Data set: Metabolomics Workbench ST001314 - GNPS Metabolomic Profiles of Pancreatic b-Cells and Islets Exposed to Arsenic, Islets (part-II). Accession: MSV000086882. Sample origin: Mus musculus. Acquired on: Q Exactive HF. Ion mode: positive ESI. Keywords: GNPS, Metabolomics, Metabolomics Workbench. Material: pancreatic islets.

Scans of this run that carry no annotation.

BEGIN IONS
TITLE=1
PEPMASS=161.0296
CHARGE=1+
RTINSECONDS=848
96.9375 12
97.0038 5
113.0189 11
114.9490 5
115.0145 100
119.0162 4
127.0346 40
129.0302 95
132.9590 5
133.0253 13
133.0641 11
146.9733 8
147.0149 7
147.0407 9
END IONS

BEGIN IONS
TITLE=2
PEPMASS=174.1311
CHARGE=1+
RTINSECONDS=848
57.0701 2
81.9450 1
84.9438 3
88.0214 2
96.9624 2
98.9593 31
114.9641 4
116.9667 3
117.9658 3
118.0671 7
118.9628 2
122.0096 2
130.9819 3
131.9820 4
132.0811 11
132.9788 3
142.9491 5
144.0811 1
145.0887 2
145.9976 3
146.9948 2
157.9981 3
159.0148 5
159.1040 3
160.0138 40
160.9607 9
161.0099 18
174.1284 100
END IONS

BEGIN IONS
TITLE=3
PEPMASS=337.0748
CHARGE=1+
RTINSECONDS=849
84.9600 1
144.9977 2
204.9325 1
218.8684 4
219.8697 1
220.8780 1
258.8619 1
276.8752 1
305.1154 1
308.8946 3
309.9045 1
322.9151 1
323.1202 1
337.0746 100
END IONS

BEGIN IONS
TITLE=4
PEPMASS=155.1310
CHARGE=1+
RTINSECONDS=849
60.0809 30
80.9927 4
90.9033 3
95.0081 6
99.0032 11
106.9433 26
108.9589 28
108.9899 3
111.0231 2
113.0187 100
118.9409 2
120.9593 4
122.9747 6
123.0030 9
124.9542 4
127.0025 2
127.0344 13
136.9540 3
140.9417 2
141.0134 55
END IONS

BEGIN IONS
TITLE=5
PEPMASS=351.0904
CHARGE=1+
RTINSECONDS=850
84.9593 2
90.9765 2
103.0537 1
191.0146 1
202.8716 1
204.0875 6
218.8679 4
220.8832 2
258.8607 1
263.0578 3
274.9843 1
276.8721 2
281.0663 1
282.8999 1
308.8972 1
319.0773 2
319.2184 1
322.9121 5
351.0891 100
END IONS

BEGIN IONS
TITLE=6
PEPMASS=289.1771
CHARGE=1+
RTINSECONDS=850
84.9597 6
90.9766 44
201.0883 100
202.0937 4
220.9342 23
224.9191 2
242.9294 16
243.9293 2
247.1211 5
256.9486 3
258.0960 11
260.9373 6
261.1375 6
265.1320 2
279.1492 3
END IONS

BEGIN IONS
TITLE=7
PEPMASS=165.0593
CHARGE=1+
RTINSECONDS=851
69.9829 5
70.9802 9
84.9596 100
87.9935 6
88.9903 6
91.9398 11
92.9478 5
102.0094 9
102.9703 12
103.0057 5
104.9483 39
104.9634 5
105.9654 5
106.0043 6
106.9637 38
116.9858 8
119.0189 8
120.0201 50
120.9434 5
120.9806 6
121.0164 22
122.9585 6
134.0354 6
134.9966 7
138.0304 10
138.9531 5
139.0275 5
152.9692 9
END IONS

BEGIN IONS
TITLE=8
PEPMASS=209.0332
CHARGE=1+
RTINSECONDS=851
84.9597 100
98.9866 4
100.9581 5
102.9702 14
120.9810 3
144.9853 7
144.9892 7
162.9592 3
162.9964 24
177.0109 6
181.0054 3
END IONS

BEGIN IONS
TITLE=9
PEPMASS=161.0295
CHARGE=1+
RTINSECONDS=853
95.0087 2
96.9377 11
97.0035 5
113.0188 14
114.9485 6
115.0146 100
119.0167 5
127.0346 42
129.0302 98
132.9589 6
133.0250 14
133.0644 2
146.9729 8
147.0152 8
147.0410 10
END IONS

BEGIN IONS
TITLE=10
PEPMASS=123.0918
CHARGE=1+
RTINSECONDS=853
59.9303 5
59.9406 1
60.9382 6
67.0543 1
76.9330 2
77.9406 3
80.0495 1
81.0698 4
83.0602 1
90.9485 2
93.9357 7
94.9440 5
95.0490 1
95.0857 1
95.9511 2
96.0445 1
106.9434 37
107.9441 1
108.9591 19
109.9404 1
109.9666 3
111.9467 1
113.0189 1
120.9587 3
123.0938 100
END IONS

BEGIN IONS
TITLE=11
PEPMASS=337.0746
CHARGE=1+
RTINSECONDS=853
84.0466 1
203.8834 1
218.8684 5
219.8717 1
220.8846 1
234.9022 1
258.8629 1
276.8678 1
308.8918 4
309.9007 1
322.9216 2
323.1295 1
337.0749 100
END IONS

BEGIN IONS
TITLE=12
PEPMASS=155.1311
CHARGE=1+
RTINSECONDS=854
60.0809 30
80.9925 4
90.9029 3
93.9355 2
95.0084 6
99.0032 9
106.9433 27
108.9590 28
108.9900 3
111.0232 2
113.0188 100
120.9591 3
122.9748 8
123.0035 10
124.9539 4
127.0343 12
136.9536 3
140.9406 3
141.0135 56
END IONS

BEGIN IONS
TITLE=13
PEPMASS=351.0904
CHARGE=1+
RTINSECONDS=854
90.9773 2
145.0649 1
191.0153 2
202.8754 1
204.0862 4
218.8678 3
220.8839 2
258.8615 1
274.9802 1
276.8780 1
282.9040 1
308.8964 1
319.0750 2
319.2243 1
322.9197 4
351.0912 100
END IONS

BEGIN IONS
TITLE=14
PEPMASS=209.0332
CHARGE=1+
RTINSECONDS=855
84.9596 100
98.9864 4
100.9583 4
102.9701 13
116.9858 2
120.9812 4
144.9851 7
162.9590 4
162.9959 23
177.0114 5
181.0027 3
END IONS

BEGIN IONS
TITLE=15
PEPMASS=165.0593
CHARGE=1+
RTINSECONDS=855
69.9829 5
70.9801 9
84.9596 100
87.9935 6
88.9906 5
91.9397 11
92.9480 4
102.0093 10
102.9702 14
103.0053 5
104.9482 40
104.9633 5
105.9652 6
106.0040 6
106.9637 41
106.9998 5
116.9858 8
119.0188 9
120.0199 48
120.9805 7
121.0163 24
122.9583 6
134.0355 7
134.9962 7
138.0306 11
138.9532 6
139.0269 6
152.9693 9
END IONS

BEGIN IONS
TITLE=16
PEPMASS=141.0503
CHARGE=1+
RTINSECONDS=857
68.9101 2
95.0084 7
96.9625 8
99.0036 4
113.0189 66
125.0393 2
127.0130 3
127.0345 100
END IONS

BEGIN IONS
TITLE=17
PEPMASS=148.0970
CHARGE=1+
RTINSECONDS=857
84.9596 100
88.0757 5
102.9701 15
116.9857 3
120.9810 4
121.0276 8
END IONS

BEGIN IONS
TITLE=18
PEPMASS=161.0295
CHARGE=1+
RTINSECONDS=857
95.0091 2
96.9378 10
97.0040 5
113.0188 13
114.9485 6
115.0145 100
119.0168 5
127.0345 41
129.0302 96
132.9584 5
133.0249 14
146.9737 7
147.0153 7
147.0412 9
END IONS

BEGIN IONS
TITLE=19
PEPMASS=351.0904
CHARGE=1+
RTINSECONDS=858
90.9765 2
204.0877 5
218.8674 3
258.8593 2
319.2234 2
322.9201 2
351.0898 100
END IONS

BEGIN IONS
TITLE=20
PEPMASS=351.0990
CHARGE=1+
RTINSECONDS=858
90.0162 27
90.9761 84
204.0865 100
218.7669 43
218.8679 87
240.8781 33
258.8594 38
282.9054 48
308.9003 35
322.9163 64
END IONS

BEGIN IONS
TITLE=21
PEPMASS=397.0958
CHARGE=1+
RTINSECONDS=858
56.9652 2
91.0541 100
131.0379 7
149.0485 6
179.0018 4
197.0117 6
235.0636 13
253.0741 42
261.0455 3
267.0887 4
271.0840 12
279.0533 32
293.0696 4
297.0639 62
298.0661 2
311.0797 8
313.0395 4
315.0752 2
397.0937 28
END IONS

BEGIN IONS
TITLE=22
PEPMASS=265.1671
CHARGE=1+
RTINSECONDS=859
81.0701 2
84.9595 4
90.9763 6
95.0852 3
98.9841 100
109.1006 2
127.0152 2
140.8951 4
155.0463 13
158.9056 5
176.9170 4
188.9172 2
206.9264 13
211.1096 4
220.9438 4
224.9362 6
235.1697 3
238.9538 3
249.1832 4
END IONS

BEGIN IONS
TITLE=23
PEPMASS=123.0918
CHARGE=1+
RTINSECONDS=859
59.9304 5
60.9382 6
67.0540 1
76.9328 2
77.9410 3
78.9491 1
80.0492 1
81.0697 4
83.0606 1
90.9487 2
93.9355 8
94.9435 4
95.0858 2
95.9524 2
96.0442 1
99.0028 1
106.9434 37
107.9455 1
108.9591 21
109.9667 3
111.9473 1
113.0192 1
118.9438 1
120.9589 3
123.0939 100
END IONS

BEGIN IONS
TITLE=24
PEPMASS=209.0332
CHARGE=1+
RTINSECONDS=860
84.9596 100
98.9865 4
100.9583 4
102.9702 15
116.9862 3
120.9805 3
144.9848 8
149.0125 2
162.9589 4
162.9956 24
177.0072 6
181.0038 3
END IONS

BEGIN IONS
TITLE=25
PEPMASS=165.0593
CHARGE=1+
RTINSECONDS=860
56.9649 4
69.9829 5
70.9801 10
84.9596 100
87.9935 6
88.9904 5
91.9396 11
102.0092 10
102.9702 13
103.0054 5
104.9481 41
104.9632 6
105.9652 5
106.0041 6
106.9636 42
116.9857 8
119.0188 8
120.0199 51
120.9430 4
120.9803 8
121.0163 26
122.9579 7
134.0356 7
134.9961 6
138.0302 10
138.9534 6
139.0271 5
152.9689 10
END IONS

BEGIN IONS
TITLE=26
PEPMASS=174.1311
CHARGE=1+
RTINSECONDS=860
57.0701 1
84.9437 3
88.0213 2
96.9627 1
98.9593 31
100.9383 2
114.9640 3
116.9670 2
117.9659 3
118.0672 6
118.9628 2
122.0092 1
130.9821 2
131.9825 4
132.0811 11
132.9773 2
142.0040 1
142.9491 5
145.0876 2
145.9969 3
146.9950 1
157.9981 2
159.0157 4
159.1039 3
160.0138 39
160.9608 8
161.0098 18
174.1289 100
END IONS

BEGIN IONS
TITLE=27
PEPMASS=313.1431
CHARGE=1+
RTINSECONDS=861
91.0541 100
92.0580 3
149.0232 49
281.0515 5
283.0299 4
297.0473 3
299.0612 33
300.0623 5
END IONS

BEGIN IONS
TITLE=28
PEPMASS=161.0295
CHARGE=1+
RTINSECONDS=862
96.9375 11
97.0038 5
113.0187 13
114.9486 6
115.0144 100
119.0170 5
127.0344 42
129.0300 97
132.9585 5
133.0246 12
146.9732 8
147.0149 7
147.0404 9
END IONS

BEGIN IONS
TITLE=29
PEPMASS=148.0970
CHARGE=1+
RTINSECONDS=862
84.9596 100
88.0756 5
102.9701 15
116.9855 3
120.9811 4
121.0275 10
134.9961 2
END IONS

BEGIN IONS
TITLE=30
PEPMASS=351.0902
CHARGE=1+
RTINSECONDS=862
57.0893 1
60.0806 1
84.9599 1
85.0269 1
90.9770 2
145.0656 1
172.1163 1
191.0174 1
204.0870 6
218.8693 3
220.8856 2
258.8618 1
274.9764 1
276.8705 1
282.9064 1
319.2224 1
322.9219 3
351.0913 100
END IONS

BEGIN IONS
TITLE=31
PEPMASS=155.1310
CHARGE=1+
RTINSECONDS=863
60.0810 32
80.9924 4
90.9035 3
90.9489 2
94.9434 2
95.0085 7
99.0033 10
106.9434 32
108.9591 32
108.9899 3
111.0229 2
113.0189 100
118.9428 2
120.9593 5
122.9749 7
123.0035 10
124.9547 4
127.0345 14
136.9542 3
140.9395 2
141.0137 57
END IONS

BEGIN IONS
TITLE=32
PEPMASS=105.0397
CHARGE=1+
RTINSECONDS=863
60.0447 15
70.0652 62
88.0755 100
102.8814 6
END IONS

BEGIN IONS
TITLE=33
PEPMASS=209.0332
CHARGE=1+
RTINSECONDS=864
84.9596 100
98.9866 4
100.9583 4
102.9702 15
120.9806 4
134.9936 2
144.9850 7
162.9592 4
162.9960 24
177.0077 6
181.0038 4
END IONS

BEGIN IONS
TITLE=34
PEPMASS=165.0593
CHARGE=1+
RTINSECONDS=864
69.9829 5
70.9801 11
84.9596 100
87.9935 6
88.9903 6
91.9397 11
92.9479 5
102.0094 10
102.9702 12
103.0055 6
104.9482 43
104.9632 6
105.9655 5
106.0040 7
106.9637 44
116.9857 8
119.0189 9
120.0200 54
120.9432 5
120.9805 7
121.0163 26
122.9576 7
134.0356 7
134.9963 7
138.0305 11
138.9535 5
139.0272 5
152.9691 10
END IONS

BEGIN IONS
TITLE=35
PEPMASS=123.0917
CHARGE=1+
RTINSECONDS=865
59.9306 4
60.9382 5
76.9330 2
77.9412 4
80.0497 2
81.0699 3
83.0603 1
90.9488 2
93.9354 6
94.9436 5
95.0486 1
95.0856 1
95.9512 2
96.9595 1
106.9434 38
107.9444 2
108.9592 21
109.9669 3
111.9453 1
112.9539 1
113.0185 1
118.9427 2
120.9593 4
123.0939 100
END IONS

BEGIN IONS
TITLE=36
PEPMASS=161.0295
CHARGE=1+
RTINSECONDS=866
95.0087 2
96.9375 11
97.0038 5
113.0188 14
114.9487 6
115.0145 100
119.0171 5
127.0345 44
129.0302 97
132.9591 7
133.0250 15
146.9734 9
147.0155 7
147.0413 11
END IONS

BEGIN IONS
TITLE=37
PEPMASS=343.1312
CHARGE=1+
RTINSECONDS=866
84.9594 2
95.0852 1
142.9383 12
161.0305 1
237.0784 1
240.2319 8
257.8799 1
283.1180 1
297.8754 2
311.1245 25
315.8813 4
329.1712 2
329.8983 2
343.1292 100
END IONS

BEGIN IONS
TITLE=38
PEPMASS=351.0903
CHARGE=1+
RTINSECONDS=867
55.0546 1
90.9763 2
145.0635 1
147.1204 1
187.0264 1
191.0187 1
204.0884 4
218.8684 4
220.8824 2
274.9825 1
276.8675 1
308.8948 1
319.0761 1
319.2112 4
322.9232 4
337.2099 2
351.0895 100
END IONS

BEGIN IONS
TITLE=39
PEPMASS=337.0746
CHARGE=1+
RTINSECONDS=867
56.9646 4
102.0914 2
123.1155 3
136.9215 7
154.9059 1
154.9322 15
172.9428 27
186.9573 3
190.9156 1
190.9533 17
202.1062 1
202.8682 1
204.9692 2
208.9668 1
209.7650 1
218.8674 7
219.8716 1
220.8833 3
258.8606 3
276.8730 2
290.8929 2
290.9621 1
308.8907 6
322.9219 2
323.1198 9
337.0728 100
END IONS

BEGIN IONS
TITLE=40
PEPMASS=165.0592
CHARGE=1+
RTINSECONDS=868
56.9650 6
69.9829 6
70.9802 11
84.9596 100
87.9936 7
88.9903 7
91.9396 12
92.9480 5
102.0092 11
102.9701 13
103.0053 6
104.9481 46
105.9650 6
106.0041 7
106.9637 46
116.9857 8
119.0188 10
120.0199 58
120.9432 5
120.9803 8
121.0163 27
122.9579 7
134.0356 8
134.9962 7
138.0305 13
138.9532 6
139.0269 6
152.9691 11
END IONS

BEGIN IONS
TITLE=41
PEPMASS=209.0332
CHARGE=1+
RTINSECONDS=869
84.9596 100
98.9865 4
100.9581 5
102.9702 14
116.9859 3
120.9810 4
134.9976 2
144.9845 7
162.9591 4
162.9955 24
177.0078 6
181.0042 3
END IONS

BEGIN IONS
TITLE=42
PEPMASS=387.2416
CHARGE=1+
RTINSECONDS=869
309.1718 3
319.1950 5
327.1850 10
337.2041 28
338.2048 3
345.1647 3
355.2153 100
356.2276 8
369.2326 3
373.2260 62
374.2324 5
END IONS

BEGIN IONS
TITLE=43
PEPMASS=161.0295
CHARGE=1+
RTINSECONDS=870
95.0081 2
96.9375 11
97.0038 4
113.0188 13
114.9480 6
115.0145 100
119.0172 5
127.0344 42
129.0301 92
132.9588 5
133.0247 12
146.9738 8
147.0150 7
147.0408 9
END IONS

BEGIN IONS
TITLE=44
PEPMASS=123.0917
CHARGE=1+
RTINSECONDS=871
59.9305 4
59.9405 1
60.9382 6
67.0538 2
76.9328 2
77.9406 3
78.9493 1
80.0494 1
81.0696 3
83.0601 2
90.9485 2
93.9357 7
94.9436 5
95.0487 1
95.0849 1
95.9508 3
106.9435 39
107.9445 1
108.9590 21
109.9657 3
111.9463 1
113.0179 1
118.9426 1
120.9588 4
123.0938 100
END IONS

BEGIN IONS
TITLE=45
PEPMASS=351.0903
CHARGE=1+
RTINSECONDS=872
76.1002 1
77.0979 1
84.9600 1
90.9758 4
139.0152 1
187.1110 1
204.0858 4
218.8666 5
220.1323 2
220.8827 1
238.1104 1
241.1921 1
274.9818 1
276.8705 2
319.2204 4
322.9106 6
351.0890 100
END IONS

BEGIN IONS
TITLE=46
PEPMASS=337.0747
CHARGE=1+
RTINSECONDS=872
64.9780 2
84.9596 2
102.0897 2
123.1165 2
204.0866 2
204.9339 2
218.8685 12
219.8696 2
220.8822 2
230.8658 2
236.8732 1
258.8600 3
276.8709 3
308.8920 10
309.9010 2
322.9194 3
337.0721 100
END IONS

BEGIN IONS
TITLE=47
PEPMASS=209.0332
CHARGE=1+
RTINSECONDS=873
84.9596 100
98.9864 3
100.9583 5
102.9701 16
116.9858 2
120.9809 4
134.9970 2
144.9847 6
162.9592 4
162.9957 24
177.0104 6
181.0020 4
END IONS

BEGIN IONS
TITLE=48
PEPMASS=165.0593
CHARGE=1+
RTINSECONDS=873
56.9650 6
69.9829 6
70.9802 11
84.9596 100
87.9936 7
88.9904 8
91.9397 12
92.9479 5
102.0094 12
102.9703 13
103.0054 5
104.9482 48
105.9650 7
106.0040 8
106.9637 47
116.9858 7
119.0189 10
120.0200 61
120.9432 5
120.9803 8
121.0163 27
122.9585 8
134.0357 8
134.9965 7
138.0306 14
138.9534 6
139.0271 6
152.9692 11
END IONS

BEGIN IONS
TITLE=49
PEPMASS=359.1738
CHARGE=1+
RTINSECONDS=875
56.9651 3
84.9596 2
111.0444 2
112.9919 5
131.0004 5
149.0123 3
177.0082 2
239.1315 16
257.1421 100
258.1458 5
271.1576 9
275.1525 85
276.1569 4
289.1693 9
293.1635 3
313.1650 25
327.1993 6
331.1779 7
345.1942 3
359.1690 28
END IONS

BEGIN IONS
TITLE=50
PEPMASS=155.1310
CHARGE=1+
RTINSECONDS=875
60.0809 37
80.9926 3
90.9032 3
93.9353 3
95.0082 6
99.0031 10
106.9434 33
108.9589 35
108.9901 3
111.0230 2
113.0188 100
118.9426 3
120.9591 5
122.9748 9
123.0036 9
124.9538 5
127.0020 3
127.0345 12
136.9540 4
140.9406 2
141.0134 57
END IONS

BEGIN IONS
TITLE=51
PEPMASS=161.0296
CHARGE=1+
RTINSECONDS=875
95.0079 3
96.9376 11
97.0039 5
113.0188 13
114.9481 6
115.0144 100
119.0164 4
127.0344 40
129.0300 96
132.9588 6
133.0248 14
146.9738 8
147.0151 6
147.0407 9
END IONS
